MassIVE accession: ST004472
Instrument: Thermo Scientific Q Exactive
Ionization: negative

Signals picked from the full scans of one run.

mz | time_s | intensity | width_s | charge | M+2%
252.083 | 580 | 1.1e5 | 24 | - | -
222.021 | 580 | 8.2e4 | 20 | - | -
175.001 | 580 | 7.6e4 | 22 | - | -
264.032 | 580 | 6.7e4 | 15 | - | -
180.926 | 580 | 6.3e4 | 15 | - | -
414.245 | 580 | 5.8e4 | 8 | - | -
399.142 | 580 | 5.3e4 | 22 | - | -
159.085 | 580 | 4.4e4 | 30 | - | -
214.069 | 581 | 1.2e5 | 18 | - | -
147.031 | 581 | 7.8e4 | 49 | - | -
308.044 | 581 | 7.4e4 | 8 | - | -
226.013 | 581 | 6.8e4 | 23 | - | -
96.922 | 581 | 6.4e4 | 17 | - | -
441.153 | 581 | 4.9e4 | 18 | - | -
128.900 | 581 | 4.0e4 | 25 | - | -
236.105 | 583 | 1.4e5 | 22 | - | -
74.962 | 583 | 7.6e4 | 25 | - | -
352.213 | 583 | 5.3e4 | 17 | - | -
158.126 | 583 | 5.0e4 | 8 | - | -
336.148 | 583 | 4.7e4 | 10 | - | -
220.146 | 583 | 3.9e4 | 28 | - | -
221.093 | 584 | 2.9e5 | 8 | - | -
90.028 | 584 | 7.4e4 | 51 | - | -
156.965 | 584 | 5.0e4 | 24 | - | -
187.107 | 584 | 4.3e4 | 23 | - | -
188.939 | 584 | 4.2e4 | 14 | - | -
89.035 | 584 | 3.8e4 | 11 | - | -
265.075 | 586 | 9.9e4 | 132 | - | -
92.928 | 587 | 3.3e5 | 20 | - | -
101.061 | 587 | 2.8e5 | 204 | - | -
183.069 | 587 | 5.5e4 | 25 | - | -
241.217 | 587 | 4.0e4 | 23 | - | -
254.036 | 588 | 4.5e4 | 41 | - | -
222.937 | 588 | 4.4e4 | 24 | - | -
118.005 | 588 | 4.0e4 | 19 | - | -
130.104 | 590 | 8.8e4 | 6 | - | -
243.062 | 590 | 4.4e4 | 9 | - | -
122.025 | 591 | 5.8e4 | 20 | - | -
158.939 | 593 | 1.0e5 | 21 | - | -
139.015 | 593 | 8.6e4 | 27 | - | -
191.034 | 593 | 8.4e4 | 52 | - | -
189.953 | 593 | 5.0e4 | 38 | - | -
168.914 | 593 | 4.2e4 | 23 | - | -
194.955 | 593 | 4.1e4 | 21 | - | -
140.963 | 594 | 9.8e4 | 23 | - | -
190.026 | 594 | 8.5e4 | 32 | - | -
137.024 | 594 | 8.0e4 | 210 | - | -
176.981 | 594 | 6.2e4 | 24 | - | -
138.019 | 596 | 3.0e5 | 177 | - | -
135.971 | 596 | 2.9e5 | 51 | - | -
139.087 | 596 | 6.4e4 | 11 | - | -
165.019 | 596 | 5.8e4 | 21 | - | -
236.992 | 596 | 5.1e4 | 21 | - | -
85.999 | 597 | 1.3e5 | 141 | - | -
196.994 | 598 | 1.7e5 | 24 | - | -
152.996 | 598 | 3.8e4 | 7 | - | -
154.947 | 600 | 2.5e5 | 58 | - | -
235.072 | 600 | 1.2e5 | 27 | - | -
141.070 | 600 | 1.0e5 | 31 | - | -
124.984 | 600 | 9.5e4 | 18 | - | -
256.995 | 600 | 9.3e4 | 14 | - | -
189.042 | 600 | 7.2e4 | 24 | - | -
283.028 | 600 | 6.2e4 | 20 | - | -
217.104 | 600 | 5.9e4 | 10 | - | -
174.056 | 600 | 5.4e4 | 23 | - | -
173.957 | 600 | 5.4e4 | 20 | - | -
221.030 | 600 | 4.8e4 | 21 | - | -
109.041 | 601 | 2.6e5 | 57 | - | -
219.077 | 601 | 1.0e5 | 24 | - | -
232.979 | 601 | 8.3e4 | 54 | - | -
99.009 | 601 | 6.4e4 | 74 | - | -
278.000 | 601 | 5.4e4 | 18 | - | -
227.058 | 601 | 4.2e4 | 25 | - | -
112.985 | 603 | 1.3e5 | 142 | - | -
165.022 | 603 | 3.7e4 | 23 | - | -
117.019 | 604 | 3.3e5 | 73 | - | -
87.020 | 604 | 1.3e5 | 42 | - | -
141.030 | 604 | 3.8e4 | 11 | - | -
300.168 | 605 | 4.1e5 | 14 | 1 | -
168.066 | 605 | 2.8e5 | 28 | - | -
252.083 | 605 | 1.0e5 | 20 | - | -
221.154 | 605 | 9.0e4 | 27 | - | -
254.143 | 605 | 8.0e4 | 13 | - | -
130.114 | 605 | 7.3e4 | 8 | - | -
167.071 | 605 | 5.8e4 | 48 | - | -
180.037 | 605 | 5.3e4 | 18 | - | -
227.059 | 605 | 5.2e4 | 8 | - | -
130.059 | 607 | 1.5e5 | 8 | - | -
169.833 | 607 | 1.0e5 | 17 | - | -
76.012 | 607 | 7.0e4 | 17 | - | -
288.085 | 607 | 6.7e4 | 18 | - | -
192.105 | 607 | 6.2e4 | 14 | - | -
145.050 | 607 | 5.9e4 | 41 | - | -
512.226 | 607 | 5.1e4 | 7 | - | -
254.076 | 607 | 4.6e4 | 8 | - | -
129.929 | 607 | 4.5e4 | 17 | - | -
121.072 | 607 | 3.8e4 | 77 | - | -
131.043 | 608 | 3.1e5 | 8 | - | -
188.046 | 608 | 2.6e5 | 17 | - | -
155.874 | 608 | 2.3e5 | 48 | - | -
